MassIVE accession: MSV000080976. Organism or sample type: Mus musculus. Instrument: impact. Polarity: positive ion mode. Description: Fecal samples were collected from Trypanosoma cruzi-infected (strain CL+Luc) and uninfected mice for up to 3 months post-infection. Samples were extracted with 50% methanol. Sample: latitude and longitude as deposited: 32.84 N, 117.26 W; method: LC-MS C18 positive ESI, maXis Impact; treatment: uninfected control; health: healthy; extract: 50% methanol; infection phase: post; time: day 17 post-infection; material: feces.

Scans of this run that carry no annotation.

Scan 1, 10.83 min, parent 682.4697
mz: 117.095, h: 4 / mz: 389.256, h: 4 / mz: 433.281, h: 4 / mz: 447.297, h: 6 / mz: 489.326, h: 4 / mz: 505.338, h: 4 / mz: 563.380, h: 4 / mz: 621.421, h: 5 / mz: 679.464, h: 5 / mz: 682.471, h: 100

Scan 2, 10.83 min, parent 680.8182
mz: 117.096, h: 92 / mz: 389.255, h: 83 / mz: 433.281, h: 85 / mz: 447.297, h: 100 / mz: 460.305, h: 76 / mz: 491.324, h: 74 / mz: 505.338, h: 89 / mz: 607.407, h: 72 / mz: 621.423, h: 83 / mz: 665.449, h: 87

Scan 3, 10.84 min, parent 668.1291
mz: 389.255, h: 10 / mz: 409.272, h: 11 / mz: 438.292, h: 13 / mz: 447.296, h: 14 / mz: 467.314, h: 11 / mz: 496.335, h: 9 / mz: 505.338, h: 12 / mz: 563.380, h: 10 / mz: 621.423, h: 12 / mz: 668.129, h: 100

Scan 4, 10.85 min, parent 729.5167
mz: 117.096, h: 49 / mz: 175.138, h: 37 / mz: 447.295, h: 35 / mz: 475.311, h: 32 / mz: 505.338, h: 32 / mz: 621.422, h: 29 / mz: 679.465, h: 30 / mz: 726.163, h: 75 / mz: 726.496, h: 100 / mz: 726.829, h: 55

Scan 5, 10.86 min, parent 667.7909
mz: 389.253, h: 7 / mz: 409.269, h: 6 / mz: 438.291, h: 7 / mz: 447.294, h: 10 / mz: 467.312, h: 6 / mz: 496.332, h: 6 / mz: 505.336, h: 8 / mz: 563.378, h: 8 / mz: 621.419, h: 8 / mz: 667.792, h: 100

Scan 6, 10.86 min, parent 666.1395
mz: 117.095, h: 53 / mz: 389.253, h: 75 / mz: 409.270, h: 59 / mz: 438.291, h: 62 / mz: 447.295, h: 100 / mz: 467.311, h: 55 / mz: 496.331, h: 49 / mz: 505.336, h: 88 / mz: 563.378, h: 83 / mz: 621.419, h: 92

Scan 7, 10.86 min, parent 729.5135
mz: 117.095, h: 71 / mz: 175.137, h: 64 / mz: 389.253, h: 54 / mz: 447.295, h: 56 / mz: 505.335, h: 58 / mz: 563.378, h: 60 / mz: 621.419, h: 55 / mz: 726.158, h: 77 / mz: 726.492, h: 100 / mz: 726.828, h: 58

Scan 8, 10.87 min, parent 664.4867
mz: 117.095, h: 53 / mz: 389.253, h: 74 / mz: 409.270, h: 68 / mz: 438.289, h: 73 / mz: 447.294, h: 100 / mz: 467.311, h: 65 / mz: 496.332, h: 58 / mz: 505.337, h: 88 / mz: 563.377, h: 79 / mz: 621.419, h: 83

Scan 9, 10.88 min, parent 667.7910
mz: 389.253, h: 7 / mz: 409.269, h: 6 / mz: 438.289, h: 7 / mz: 447.294, h: 9 / mz: 467.311, h: 6 / mz: 496.331, h: 5 / mz: 505.335, h: 7 / mz: 563.377, h: 7 / mz: 621.418, h: 8 / mz: 667.791, h: 100

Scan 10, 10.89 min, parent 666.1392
mz: 117.095, h: 47 / mz: 389.253, h: 76 / mz: 409.270, h: 64 / mz: 438.290, h: 67 / mz: 447.295, h: 100 / mz: 467.311, h: 64 / mz: 496.331, h: 47 / mz: 505.336, h: 89 / mz: 563.377, h: 82 / mz: 621.419, h: 91

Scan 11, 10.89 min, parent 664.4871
mz: 117.095, h: 50 / mz: 389.253, h: 72 / mz: 409.270, h: 68 / mz: 438.290, h: 71 / mz: 447.294, h: 100 / mz: 467.310, h: 67 / mz: 496.332, h: 55 / mz: 505.335, h: 80 / mz: 563.377, h: 73 / mz: 621.419, h: 80

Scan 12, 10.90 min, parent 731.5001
mz: 117.095, h: 6 / mz: 446.286, h: 6 / mz: 447.293, h: 7 / mz: 467.312, h: 5 / mz: 475.308, h: 5 / mz: 504.329, h: 5 / mz: 505.336, h: 6 / mz: 563.377, h: 5 / mz: 679.463, h: 6 / mz: 731.501, h: 100

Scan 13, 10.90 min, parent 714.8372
mz: 117.095, h: 44 / mz: 175.137, h: 37 / mz: 447.294, h: 37 / mz: 505.336, h: 35 / mz: 679.460, h: 35 / mz: 709.472, h: 34 / mz: 711.484, h: 75 / mz: 711.818, h: 100 / mz: 712.154, h: 58 / mz: 712.488, h: 38

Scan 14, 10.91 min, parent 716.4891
mz: 117.095, h: 5 / mz: 389.253, h: 5 / mz: 424.275, h: 5 / mz: 447.294, h: 6 / mz: 453.295, h: 5 / mz: 482.316, h: 5 / mz: 505.335, h: 5 / mz: 621.419, h: 5 / mz: 709.470, h: 5 / mz: 716.490, h: 100

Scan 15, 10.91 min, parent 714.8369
mz: 117.095, h: 66 / mz: 175.136, h: 58 / mz: 447.294, h: 58 / mz: 453.294, h: 50 / mz: 505.335, h: 54 / mz: 621.418, h: 53 / mz: 679.461, h: 52 / mz: 711.483, h: 72 / mz: 711.817, h: 100 / mz: 712.151, h: 71

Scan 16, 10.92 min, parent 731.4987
mz: 117.095, h: 6 / mz: 438.289, h: 6 / mz: 446.287, h: 6 / mz: 447.294, h: 7 / mz: 475.310, h: 6 / mz: 505.335, h: 6 / mz: 563.377, h: 6 / mz: 621.419, h: 6 / mz: 679.460, h: 6 / mz: 731.500, h: 100

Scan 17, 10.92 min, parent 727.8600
mz: 117.095, h: 100 / mz: 175.137, h: 80 / mz: 417.267, h: 85 / mz: 446.286, h: 92 / mz: 447.295, h: 96 / mz: 504.329, h: 85 / mz: 505.336, h: 90 / mz: 621.420, h: 86 / mz: 679.461, h: 79 / mz: 725.487, h: 81

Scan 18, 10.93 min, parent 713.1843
mz: 117.095, h: 100 / mz: 175.137, h: 73 / mz: 424.274, h: 72 / mz: 447.294, h: 80 / mz: 453.294, h: 73 / mz: 505.334, h: 73 / mz: 621.418, h: 73 / mz: 679.460, h: 76 / mz: 709.470, h: 73 / mz: 711.482, h: 97

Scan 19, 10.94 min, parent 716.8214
mz: 117.094, h: 7 / mz: 424.273, h: 7 / mz: 438.288, h: 6 / mz: 447.293, h: 7 / mz: 453.293, h: 7 / mz: 482.315, h: 7 / mz: 511.335, h: 5 / mz: 679.458, h: 6 / mz: 709.470, h: 6 / mz: 716.822, h: 100

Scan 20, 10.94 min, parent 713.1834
mz: 117.094, h: 93 / mz: 424.273, h: 85 / mz: 447.293, h: 100 / mz: 453.295, h: 82 / mz: 482.315, h: 78 / mz: 505.334, h: 79 / mz: 621.416, h: 83 / mz: 679.459, h: 75 / mz: 709.468, h: 78 / mz: 711.478, h: 77

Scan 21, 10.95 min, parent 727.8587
mz: 117.095, h: 92 / mz: 175.135, h: 87 / mz: 389.251, h: 78 / mz: 446.287, h: 87 / mz: 447.293, h: 100 / mz: 475.307, h: 85 / mz: 621.416, h: 78 / mz: 679.459, h: 85 / mz: 725.482, h: 90 / mz: 726.155, h: 75

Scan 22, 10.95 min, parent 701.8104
mz: 117.094, h: 8 / mz: 409.267, h: 6 / mz: 438.288, h: 6 / mz: 447.292, h: 7 / mz: 460.301, h: 6 / mz: 505.336, h: 6 / mz: 679.456, h: 7 / mz: 682.131, h: 10 / mz: 682.466, h: 12 / mz: 701.812, h: 100

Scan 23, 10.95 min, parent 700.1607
mz: 175.136, h: 14 / mz: 433.278, h: 14 / mz: 438.290, h: 13 / mz: 447.291, h: 13 / mz: 682.129, h: 15 / mz: 682.465, h: 15 / mz: 696.805, h: 60 / mz: 697.140, h: 100 / mz: 697.474, h: 61 / mz: 697.808, h: 32

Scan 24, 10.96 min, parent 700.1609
mz: 117.095, h: 30 / mz: 431.281, h: 21 / mz: 433.278, h: 19 / mz: 447.293, h: 22 / mz: 665.444, h: 19 / mz: 679.460, h: 23 / mz: 696.806, h: 66 / mz: 697.141, h: 100 / mz: 697.475, h: 63 / mz: 697.807, h: 33

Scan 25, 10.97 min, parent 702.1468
mz: 117.094, h: 7 / mz: 431.280, h: 8 / mz: 438.289, h: 8 / mz: 447.294, h: 8 / mz: 460.302, h: 8 / mz: 563.376, h: 8 / mz: 621.416, h: 8 / mz: 682.132, h: 9 / mz: 682.465, h: 11 / mz: 702.147, h: 100

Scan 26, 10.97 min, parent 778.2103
mz: 117.094, h: 54 / mz: 157.125, h: 30 / mz: 175.137, h: 39 / mz: 505.333, h: 25 / mz: 737.500, h: 25 / mz: 774.516, h: 33 / mz: 774.852, h: 82 / mz: 775.190, h: 100 / mz: 775.524, h: 62 / mz: 775.854, h: 28

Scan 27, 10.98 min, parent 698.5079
mz: 117.095, h: 40 / mz: 431.281, h: 41 / mz: 438.289, h: 37 / mz: 447.292, h: 44 / mz: 460.301, h: 36 / mz: 467.308, h: 33 / mz: 505.333, h: 35 / mz: 665.443, h: 32 / mz: 679.458, h: 40 / mz: 696.806, h: 100

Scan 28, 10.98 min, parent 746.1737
mz: 117.094, h: 13 / mz: 389.250, h: 7 / mz: 410.259, h: 8 / mz: 447.295, h: 8 / mz: 468.302, h: 10 / mz: 526.341, h: 7 / mz: 621.418, h: 8 / mz: 679.456, h: 9 / mz: 737.501, h: 9 / mz: 746.174, h: 100

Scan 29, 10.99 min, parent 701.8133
mz: 117.095, h: 5 / mz: 431.281, h: 5 / mz: 433.278, h: 5 / mz: 447.293, h: 6 / mz: 467.311, h: 5 / mz: 489.324, h: 5 / mz: 505.335, h: 5 / mz: 621.418, h: 5 / mz: 679.459, h: 5 / mz: 701.814, h: 100

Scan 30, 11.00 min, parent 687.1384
mz: 409.268, h: 9 / mz: 438.291, h: 9 / mz: 447.294, h: 11 / mz: 467.310, h: 10 / mz: 505.336, h: 10 / mz: 667.457, h: 30 / mz: 667.790, h: 26 / mz: 668.125, h: 17 / mz: 679.460, h: 11 / mz: 687.138, h: 100

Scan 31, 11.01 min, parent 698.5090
mz: 117.095, h: 83 / mz: 409.269, h: 75 / mz: 431.282, h: 75 / mz: 438.290, h: 69 / mz: 447.294, h: 91 / mz: 460.304, h: 72 / mz: 467.311, h: 73 / mz: 505.337, h: 71 / mz: 679.460, h: 75 / mz: 696.807, h: 100

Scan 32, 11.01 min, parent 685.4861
mz: 505.336, h: 10 / mz: 621.420, h: 10 / mz: 667.456, h: 13 / mz: 667.791, h: 10 / mz: 679.459, h: 11 / mz: 682.132, h: 62 / mz: 682.465, h: 100 / mz: 682.801, h: 59 / mz: 683.135, h: 26 / mz: 683.471, h: 12

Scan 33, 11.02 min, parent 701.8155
mz: 117.095, h: 5 / mz: 389.253, h: 5 / mz: 433.279, h: 5 / mz: 438.290, h: 5 / mz: 447.295, h: 5 / mz: 460.304, h: 5 / mz: 505.338, h: 5 / mz: 621.419, h: 5 / mz: 679.460, h: 5 / mz: 701.816, h: 100

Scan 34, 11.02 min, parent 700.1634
mz: 117.095, h: 96 / mz: 175.137, h: 90 / mz: 431.283, h: 83 / mz: 433.280, h: 92 / mz: 447.296, h: 91 / mz: 505.336, h: 89 / mz: 563.379, h: 85 / mz: 607.406, h: 83 / mz: 665.445, h: 88 / mz: 679.462, h: 100

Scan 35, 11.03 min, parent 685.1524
mz: 389.254, h: 16 / mz: 447.296, h: 21 / mz: 505.337, h: 18 / mz: 563.379, h: 16 / mz: 621.421, h: 17 / mz: 679.463, h: 20 / mz: 682.134, h: 84 / mz: 682.467, h: 100 / mz: 682.802, h: 67 / mz: 683.137, h: 26

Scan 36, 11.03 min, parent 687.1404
mz: 409.270, h: 9 / mz: 438.290, h: 10 / mz: 447.295, h: 11 / mz: 467.311, h: 9 / mz: 505.338, h: 9 / mz: 563.378, h: 9 / mz: 621.421, h: 10 / mz: 667.459, h: 9 / mz: 679.462, h: 10 / mz: 687.140, h: 100

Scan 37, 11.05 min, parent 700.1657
mz: 117.096, h: 87 / mz: 431.286, h: 84 / mz: 433.282, h: 74 / mz: 447.296, h: 100 / mz: 460.306, h: 76 / mz: 505.338, h: 94 / mz: 563.381, h: 81 / mz: 621.421, h: 86 / mz: 665.448, h: 75 / mz: 679.465, h: 88

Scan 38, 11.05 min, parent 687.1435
mz: 389.255, h: 7 / mz: 409.272, h: 8 / mz: 438.292, h: 9 / mz: 447.296, h: 10 / mz: 467.314, h: 7 / mz: 505.339, h: 8 / mz: 563.381, h: 7 / mz: 621.423, h: 7 / mz: 679.464, h: 9 / mz: 687.143, h: 100

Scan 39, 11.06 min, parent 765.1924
mz: 117.095, h: 6 / mz: 175.137, h: 4 / mz: 410.262, h: 4 / mz: 438.292, h: 4 / mz: 447.295, h: 5 / mz: 467.314, h: 4 / mz: 468.305, h: 4 / mz: 526.345, h: 4 / mz: 679.464, h: 4 / mz: 765.193, h: 100

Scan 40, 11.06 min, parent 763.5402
mz: 117.095, h: 78 / mz: 175.137, h: 69 / mz: 447.296, h: 60 / mz: 468.303, h: 50 / mz: 621.424, h: 45 / mz: 679.463, h: 50 / mz: 737.510, h: 50 / mz: 760.185, h: 69 / mz: 760.521, h: 100 / mz: 760.854, h: 48

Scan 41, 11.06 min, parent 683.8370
mz: 389.255, h: 61 / mz: 409.271, h: 55 / mz: 438.292, h: 69 / mz: 447.296, h: 67 / mz: 467.314, h: 64 / mz: 505.338, h: 62 / mz: 563.380, h: 58 / mz: 621.421, h: 60 / mz: 679.465, h: 71 / mz: 682.134, h: 100

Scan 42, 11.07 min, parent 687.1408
mz: 389.254, h: 7 / mz: 409.270, h: 8 / mz: 438.291, h: 9 / mz: 447.296, h: 9 / mz: 467.313, h: 7 / mz: 505.337, h: 7 / mz: 563.380, h: 7 / mz: 621.422, h: 7 / mz: 679.462, h: 9 / mz: 687.141, h: 100

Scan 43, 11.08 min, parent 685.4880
mz: 389.254, h: 75 / mz: 409.271, h: 68 / mz: 438.292, h: 69 / mz: 447.296, h: 100 / mz: 467.313, h: 60 / mz: 505.337, h: 92 / mz: 563.379, h: 75 / mz: 621.421, h: 85 / mz: 679.464, h: 89 / mz: 682.467, h: 83

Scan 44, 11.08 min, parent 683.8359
mz: 389.254, h: 68 / mz: 409.271, h: 78 / mz: 438.291, h: 85 / mz: 447.296, h: 100 / mz: 467.312, h: 77 / mz: 505.337, h: 84 / mz: 563.379, h: 77 / mz: 621.421, h: 78 / mz: 679.463, h: 99 / mz: 682.134, h: 72

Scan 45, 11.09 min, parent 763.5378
mz: 117.095, h: 91 / mz: 175.137, h: 100 / mz: 438.292, h: 68 / mz: 447.296, h: 72 / mz: 526.348, h: 76 / mz: 621.420, h: 64 / mz: 679.462, h: 69 / mz: 737.506, h: 64 / mz: 760.183, h: 70 / mz: 760.519, h: 70

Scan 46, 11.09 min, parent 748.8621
mz: 117.095, h: 54 / mz: 175.137, h: 55 / mz: 447.297, h: 42 / mz: 475.310, h: 37 / mz: 505.337, h: 39 / mz: 679.462, h: 37 / mz: 737.505, h: 36 / mz: 745.509, h: 69 / mz: 745.843, h: 100 / mz: 746.177, h: 70

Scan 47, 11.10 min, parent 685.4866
mz: 389.253, h: 71 / mz: 409.269, h: 63 / mz: 438.291, h: 69 / mz: 447.294, h: 96 / mz: 467.310, h: 72 / mz: 496.332, h: 60 / mz: 505.335, h: 88 / mz: 563.378, h: 82 / mz: 621.419, h: 89 / mz: 679.461, h: 100

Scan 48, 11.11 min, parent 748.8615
mz: 117.095, h: 89 / mz: 175.136, h: 64 / mz: 446.288, h: 44 / mz: 447.293, h: 50 / mz: 475.307, h: 50 / mz: 563.378, h: 47 / mz: 621.419, h: 47 / mz: 745.508, h: 72 / mz: 745.841, h: 100 / mz: 746.175, h: 65

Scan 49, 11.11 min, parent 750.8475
mz: 175.137, h: 6 / mz: 438.290, h: 5 / mz: 446.288, h: 6 / mz: 447.294, h: 7 / mz: 467.311, h: 5 / mz: 475.306, h: 6 / mz: 504.329, h: 6 / mz: 505.336, h: 5 / mz: 563.374, h: 5 / mz: 750.848, h: 100

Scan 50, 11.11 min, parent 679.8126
mz: 117.095, h: 71 / mz: 175.136, h: 56 / mz: 389.254, h: 74 / mz: 438.290, h: 62 / mz: 447.294, h: 100 / mz: 467.311, h: 53 / mz: 496.332, h: 49 / mz: 505.335, h: 82 / mz: 563.377, h: 70 / mz: 621.420, h: 67

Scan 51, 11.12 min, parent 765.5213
mz: 117.095, h: 7 / mz: 409.270, h: 6 / mz: 438.289, h: 7 / mz: 447.293, h: 6 / mz: 467.312, h: 6 / mz: 468.302, h: 7 / mz: 497.324, h: 7 / mz: 526.344, h: 7 / mz: 555.364, h: 6 / mz: 765.523, h: 100

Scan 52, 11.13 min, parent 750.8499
mz: 117.095, h: 6 / mz: 438.291, h: 6 / mz: 446.289, h: 7 / mz: 447.294, h: 7 / mz: 475.309, h: 6 / mz: 504.331, h: 7 / mz: 505.336, h: 6 / mz: 563.379, h: 6 / mz: 737.505, h: 6 / mz: 750.849, h: 100

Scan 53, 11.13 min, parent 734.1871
mz: 117.095, h: 30 / mz: 453.297, h: 22 / mz: 621.422, h: 20 / mz: 686.809, h: 22 / mz: 687.141, h: 30 / mz: 709.472, h: 21 / mz: 730.833, h: 70 / mz: 731.167, h: 100 / mz: 731.501, h: 70 / mz: 731.834, h: 29

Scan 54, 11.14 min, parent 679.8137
mz: 117.096, h: 67 / mz: 175.137, h: 63 / mz: 389.254, h: 77 / mz: 409.270, h: 48 / mz: 438.291, h: 65 / mz: 447.296, h: 100 / mz: 467.312, h: 53 / mz: 505.336, h: 86 / mz: 563.379, h: 75 / mz: 621.420, h: 75

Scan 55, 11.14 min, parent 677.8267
mz: 117.095, h: 65 / mz: 389.253, h: 66 / mz: 409.269, h: 61 / mz: 438.291, h: 66 / mz: 447.296, h: 79 / mz: 467.312, h: 56 / mz: 505.339, h: 70 / mz: 621.420, h: 56 / mz: 674.702, h: 100 / mz: 674.954, h: 78

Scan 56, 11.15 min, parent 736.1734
mz: 117.095, h: 8 / mz: 424.276, h: 7 / mz: 447.295, h: 7 / mz: 453.297, h: 7 / mz: 467.311, h: 7 / mz: 482.318, h: 8 / mz: 511.337, h: 6 / mz: 679.461, h: 6 / mz: 709.473, h: 6 / mz: 736.174, h: 100

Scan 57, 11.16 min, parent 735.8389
mz: 117.095, h: 6 / mz: 409.270, h: 5 / mz: 424.277, h: 5 / mz: 438.292, h: 5 / mz: 453.297, h: 5 / mz: 482.318, h: 5 / mz: 505.337, h: 5 / mz: 679.464, h: 5 / mz: 687.141, h: 5 / mz: 735.840, h: 100

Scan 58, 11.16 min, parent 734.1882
mz: 117.095, h: 56 / mz: 175.136, h: 43 / mz: 389.255, h: 39 / mz: 447.295, h: 51 / mz: 679.464, h: 43 / mz: 687.140, h: 52 / mz: 709.474, h: 42 / mz: 730.833, h: 78 / mz: 731.168, h: 100 / mz: 731.502, h: 81

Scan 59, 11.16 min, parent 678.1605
mz: 117.095, h: 87 / mz: 175.137, h: 72 / mz: 389.255, h: 87 / mz: 409.270, h: 74 / mz: 438.292, h: 95 / mz: 447.296, h: 100 / mz: 505.338, h: 77 / mz: 674.702, h: 83 / mz: 674.953, h: 83 / mz: 675.204, h: 71

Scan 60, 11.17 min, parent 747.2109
mz: 117.095, h: 79 / mz: 175.137, h: 83 / mz: 417.268, h: 77 / mz: 446.290, h: 88 / mz: 447.296, h: 100 / mz: 475.311, h: 75 / mz: 504.330, h: 82 / mz: 505.338, h: 81 / mz: 533.352, h: 82 / mz: 737.507, h: 100

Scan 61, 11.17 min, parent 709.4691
mz: 686.806, h: 78 / mz: 687.140, h: 100 / mz: 687.475, h: 64 / mz: 687.808, h: 33 / mz: 688.147, h: 12 / mz: 706.151, h: 16 / mz: 706.487, h: 16 / mz: 706.823, h: 10 / mz: 707.472, h: 10 / mz: 707.724, h: 13

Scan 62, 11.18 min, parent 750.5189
mz: 117.096, h: 5 / mz: 417.271, h: 5 / mz: 446.292, h: 4 / mz: 447.298, h: 4 / mz: 475.311, h: 5 / mz: 504.333, h: 4 / mz: 505.339, h: 5 / mz: 679.467, h: 4 / mz: 737.508, h: 4 / mz: 750.518, h: 100

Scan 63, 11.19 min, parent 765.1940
mz: 117.096, h: 6 / mz: 438.292, h: 5 / mz: 439.286, h: 4 / mz: 447.296, h: 5 / mz: 468.305, h: 5 / mz: 505.339, h: 4 / mz: 526.349, h: 5 / mz: 679.466, h: 6 / mz: 737.509, h: 4 / mz: 765.194, h: 100

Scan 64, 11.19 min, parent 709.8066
mz: 686.810, h: 96 / mz: 687.145, h: 100 / mz: 687.480, h: 74 / mz: 687.813, h: 38 / mz: 688.146, h: 14 / mz: 706.156, h: 21 / mz: 706.490, h: 31 / mz: 706.823, h: 19 / mz: 707.478, h: 13 / mz: 707.725, h: 15

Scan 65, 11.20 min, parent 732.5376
mz: 117.096, h: 83 / mz: 175.138, h: 78 / mz: 424.278, h: 89 / mz: 438.293, h: 75 / mz: 447.298, h: 91 / mz: 453.299, h: 100 / mz: 482.320, h: 79 / mz: 511.341, h: 90 / mz: 679.466, h: 77 / mz: 730.838, h: 75

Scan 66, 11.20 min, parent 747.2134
mz: 117.096, h: 100 / mz: 175.138, h: 82 / mz: 417.269, h: 79 / mz: 446.293, h: 82 / mz: 447.297, h: 87 / mz: 467.317, h: 81 / mz: 475.311, h: 84 / mz: 504.333, h: 79 / mz: 505.340, h: 77 / mz: 737.510, h: 81

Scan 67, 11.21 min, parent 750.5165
mz: 117.095, h: 5 / mz: 438.293, h: 4 / mz: 446.290, h: 5 / mz: 447.299, h: 5 / mz: 467.314, h: 4 / mz: 505.339, h: 4 / mz: 533.351, h: 4 / mz: 679.466, h: 4 / mz: 737.507, h: 4 / mz: 750.518, h: 100

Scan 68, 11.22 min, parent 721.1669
mz: 117.096, h: 6 / mz: 431.285, h: 6 / mz: 438.292, h: 5 / mz: 460.306, h: 6 / mz: 467.316, h: 6 / mz: 489.326, h: 6 / mz: 701.484, h: 12 / mz: 701.816, h: 10 / mz: 702.152, h: 6 / mz: 721.166, h: 100

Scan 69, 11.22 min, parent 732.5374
mz: 117.096, h: 81 / mz: 424.277, h: 80 / mz: 438.294, h: 76 / mz: 447.296, h: 78 / mz: 453.299, h: 100 / mz: 467.313, h: 74 / mz: 482.319, h: 88 / mz: 505.339, h: 78 / mz: 511.339, h: 83 / mz: 679.465, h: 76

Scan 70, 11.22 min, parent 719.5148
mz: 117.096, h: 17 / mz: 431.287, h: 15 / mz: 460.305, h: 13 / mz: 679.464, h: 13 / mz: 701.482, h: 18 / mz: 701.820, h: 16 / mz: 716.158, h: 54 / mz: 716.495, h: 100 / mz: 716.828, h: 55 / mz: 717.165, h: 33

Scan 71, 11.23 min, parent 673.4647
mz: 115.080, h: 69 / mz: 117.096, h: 100 / mz: 175.138, h: 73 / mz: 389.251, h: 61 / mz: 447.297, h: 90 / mz: 505.337, h: 89 / mz: 621.427, h: 75 / mz: 670.457, h: 63 / mz: 670.953, h: 58 / mz: 671.451, h: 60

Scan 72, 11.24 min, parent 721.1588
mz: 117.094, h: 6 / mz: 409.268, h: 6 / mz: 431.280, h: 6 / mz: 438.288, h: 5 / mz: 460.302, h: 6 / mz: 467.307, h: 5 / mz: 679.458, h: 6 / mz: 701.474, h: 6 / mz: 701.808, h: 5 / mz: 721.158, h: 100

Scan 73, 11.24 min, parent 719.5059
mz: 117.094, h: 28 / mz: 175.136, h: 30 / mz: 433.277, h: 27 / mz: 447.293, h: 28 / mz: 460.303, h: 32 / mz: 621.416, h: 27 / mz: 716.152, h: 72 / mz: 716.487, h: 100 / mz: 716.821, h: 64 / mz: 717.156, h: 31

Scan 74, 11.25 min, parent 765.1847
mz: 117.094, h: 6 / mz: 438.287, h: 5 / mz: 439.282, h: 5 / mz: 447.293, h: 8 / mz: 497.321, h: 6 / mz: 505.335, h: 6 / mz: 621.419, h: 4 / mz: 679.459, h: 5 / mz: 737.499, h: 6 / mz: 765.185, h: 100

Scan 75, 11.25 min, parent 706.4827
mz: 409.267, h: 11 / mz: 438.289, h: 10 / mz: 467.309, h: 12 / mz: 679.457, h: 11 / mz: 686.802, h: 58 / mz: 687.136, h: 56 / mz: 687.469, h: 29 / mz: 687.805, h: 14 / mz: 702.814, h: 13 / mz: 706.483, h: 100

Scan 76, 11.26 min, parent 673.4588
mz: 117.095, h: 94 / mz: 157.125, h: 81 / mz: 175.135, h: 100 / mz: 233.178, h: 65 / mz: 447.291, h: 67 / mz: 505.331, h: 82 / mz: 563.368, h: 74 / mz: 621.414, h: 70 / mz: 670.451, h: 87 / mz: 671.192, h: 67

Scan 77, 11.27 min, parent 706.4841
mz: 409.268, h: 9 / mz: 438.290, h: 11 / mz: 447.295, h: 10 / mz: 467.313, h: 9 / mz: 505.334, h: 8 / mz: 679.459, h: 8 / mz: 686.804, h: 36 / mz: 687.138, h: 34 / mz: 687.473, h: 20 / mz: 706.486, h: 100

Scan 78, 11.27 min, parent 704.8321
mz: 438.288, h: 6 / mz: 447.294, h: 7 / mz: 686.803, h: 16 / mz: 687.139, h: 17 / mz: 687.474, h: 8 / mz: 701.480, h: 62 / mz: 701.814, h: 100 / mz: 702.148, h: 60 / mz: 702.482, h: 32 / mz: 702.815, h: 12

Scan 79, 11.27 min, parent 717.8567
mz: 117.095, h: 93 / mz: 402.262, h: 78 / mz: 431.282, h: 80 / mz: 438.289, h: 86 / mz: 447.294, h: 84 / mz: 460.303, h: 98 / mz: 467.311, h: 93 / mz: 489.324, h: 96 / mz: 679.461, h: 81 / mz: 716.154, h: 100

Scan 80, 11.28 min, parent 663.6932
mz: 117.095, h: 7 / mz: 446.287, h: 8 / mz: 447.292, h: 6 / mz: 482.313, h: 5 / mz: 496.332, h: 6 / mz: 505.335, h: 7 / mz: 554.373, h: 6 / mz: 660.189, h: 6 / mz: 660.442, h: 6 / mz: 663.693, h: 100

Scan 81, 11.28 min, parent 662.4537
mz: 117.094, h: 61 / mz: 157.128, h: 37 / mz: 175.137, h: 45 / mz: 446.286, h: 35 / mz: 447.291, h: 44 / mz: 496.330, h: 39 / mz: 548.353, h: 33 / mz: 659.937, h: 45 / mz: 660.191, h: 100 / mz: 660.440, h: 59

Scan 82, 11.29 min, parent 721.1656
mz: 117.096, h: 4 / mz: 431.284, h: 5 / mz: 433.282, h: 4 / mz: 438.293, h: 5 / mz: 447.296, h: 4 / mz: 460.305, h: 4 / mz: 467.314, h: 5 / mz: 489.326, h: 5 / mz: 679.465, h: 4 / mz: 721.166, h: 100

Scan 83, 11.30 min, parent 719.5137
mz: 117.096, h: 100 / mz: 175.138, h: 84 / mz: 431.285, h: 99 / mz: 447.297, h: 80 / mz: 460.305, h: 77 / mz: 489.326, h: 83 / mz: 505.339, h: 87 / mz: 621.424, h: 83 / mz: 665.449, h: 77 / mz: 679.466, h: 95

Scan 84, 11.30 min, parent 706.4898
mz: 409.271, h: 7 / mz: 438.293, h: 10 / mz: 447.297, h: 9 / mz: 467.314, h: 8 / mz: 505.339, h: 7 / mz: 621.422, h: 7 / mz: 679.464, h: 8 / mz: 686.807, h: 11 / mz: 687.143, h: 10 / mz: 706.490, h: 100

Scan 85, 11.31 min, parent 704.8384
mz: 438.293, h: 26 / mz: 447.297, h: 25 / mz: 467.314, h: 22 / mz: 505.340, h: 21 / mz: 621.422, h: 20 / mz: 679.466, h: 21 / mz: 701.484, h: 65 / mz: 701.819, h: 100 / mz: 702.153, h: 68 / mz: 702.488, h: 37

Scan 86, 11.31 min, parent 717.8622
mz: 117.095, h: 78 / mz: 402.264, h: 78 / mz: 431.284, h: 95 / mz: 433.280, h: 77 / mz: 438.293, h: 91 / mz: 447.297, h: 91 / mz: 460.304, h: 99 / mz: 467.313, h: 81 / mz: 489.327, h: 100 / mz: 679.464, h: 88

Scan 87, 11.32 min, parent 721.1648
mz: 117.095, h: 4 / mz: 409.271, h: 4 / mz: 431.283, h: 4 / mz: 438.291, h: 5 / mz: 447.296, h: 4 / mz: 460.306, h: 4 / mz: 467.313, h: 4 / mz: 489.326, h: 5 / mz: 679.461, h: 4 / mz: 721.164, h: 100

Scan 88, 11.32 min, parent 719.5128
mz: 117.096, h: 80 / mz: 431.283, h: 84 / mz: 433.282, h: 94 / mz: 447.296, h: 92 / mz: 460.305, h: 100 / mz: 467.313, h: 81 / mz: 489.324, h: 90 / mz: 505.339, h: 84 / mz: 621.422, h: 87 / mz: 665.448, h: 81

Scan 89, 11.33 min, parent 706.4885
mz: 389.255, h: 6 / mz: 409.270, h: 7 / mz: 438.292, h: 9 / mz: 447.295, h: 8 / mz: 467.314, h: 8 / mz: 496.333, h: 6 / mz: 505.338, h: 6 / mz: 621.421, h: 7 / mz: 679.464, h: 8 / mz: 706.489, h: 100

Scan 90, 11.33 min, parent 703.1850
mz: 409.271, h: 57 / mz: 438.291, h: 55 / mz: 447.297, h: 59 / mz: 467.312, h: 59 / mz: 496.334, h: 45 / mz: 505.337, h: 54 / mz: 563.380, h: 45 / mz: 621.420, h: 47 / mz: 679.462, h: 56 / mz: 701.484, h: 100

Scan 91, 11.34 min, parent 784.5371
mz: 99.084, h: 4 / mz: 117.096, h: 5 / mz: 175.137, h: 5 / mz: 410.259, h: 4 / mz: 439.284, h: 4 / mz: 468.303, h: 4 / mz: 497.324, h: 4 / mz: 505.336, h: 4 / mz: 526.346, h: 5 / mz: 784.539, h: 100

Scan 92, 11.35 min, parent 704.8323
mz: 389.252, h: 76 / mz: 409.268, h: 80 / mz: 438.289, h: 98 / mz: 447.292, h: 96 / mz: 467.310, h: 87 / mz: 496.331, h: 77 / mz: 505.335, h: 82 / mz: 563.375, h: 80 / mz: 679.459, h: 96 / mz: 701.812, h: 100

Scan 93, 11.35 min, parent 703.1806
mz: 409.269, h: 74 / mz: 438.290, h: 100 / mz: 447.294, h: 91 / mz: 467.310, h: 89 / mz: 496.331, h: 76 / mz: 505.335, h: 81 / mz: 563.376, h: 69 / mz: 621.417, h: 77 / mz: 679.459, h: 86 / mz: 701.479, h: 86

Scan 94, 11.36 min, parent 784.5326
mz: 117.094, h: 5 / mz: 175.135, h: 4 / mz: 438.289, h: 4 / mz: 439.281, h: 4 / mz: 467.308, h: 4 / mz: 468.300, h: 4 / mz: 497.323, h: 4 / mz: 526.340, h: 4 / mz: 679.456, h: 4 / mz: 784.534, h: 100

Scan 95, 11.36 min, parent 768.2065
mz: 117.095, h: 58 / mz: 175.136, h: 44 / mz: 233.178, h: 36 / mz: 447.295, h: 36 / mz: 504.327, h: 38 / mz: 720.825, h: 36 / mz: 764.854, h: 83 / mz: 765.190, h: 100 / mz: 765.524, h: 74 / mz: 765.854, h: 37

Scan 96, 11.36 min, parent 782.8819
mz: 117.095, h: 100 / mz: 175.136, h: 76 / mz: 410.257, h: 59 / mz: 447.296, h: 66 / mz: 467.308, h: 68 / mz: 497.320, h: 65 / mz: 563.377, h: 60 / mz: 621.418, h: 68 / mz: 679.460, h: 68 / mz: 737.502, h: 67

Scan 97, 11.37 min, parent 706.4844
mz: 409.268, h: 6 / mz: 438.289, h: 8 / mz: 447.293, h: 7 / mz: 467.309, h: 8 / mz: 496.330, h: 7 / mz: 505.334, h: 7 / mz: 563.376, h: 6 / mz: 621.417, h: 7 / mz: 679.459, h: 8 / mz: 706.484, h: 100

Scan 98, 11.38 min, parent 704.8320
mz: 389.251, h: 74 / mz: 409.268, h: 72 / mz: 438.289, h: 90 / mz: 447.293, h: 97 / mz: 467.310, h: 88 / mz: 496.330, h: 75 / mz: 505.335, h: 88 / mz: 563.375, h: 78 / mz: 621.417, h: 88 / mz: 679.459, h: 100

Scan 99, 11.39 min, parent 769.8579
mz: 99.084, h: 3 / mz: 117.094, h: 4 / mz: 446.286, h: 4 / mz: 447.293, h: 4 / mz: 475.309, h: 4 / mz: 504.328, h: 4 / mz: 563.372, h: 3 / mz: 679.461, h: 3 / mz: 737.500, h: 3 / mz: 769.858, h: 100

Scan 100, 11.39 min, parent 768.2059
mz: 117.094, h: 100 / mz: 175.136, h: 72 / mz: 447.293, h: 68 / mz: 475.307, h: 69 / mz: 504.326, h: 68 / mz: 505.334, h: 65 / mz: 563.375, h: 60 / mz: 737.498, h: 65 / mz: 764.848, h: 69 / mz: 765.184, h: 97
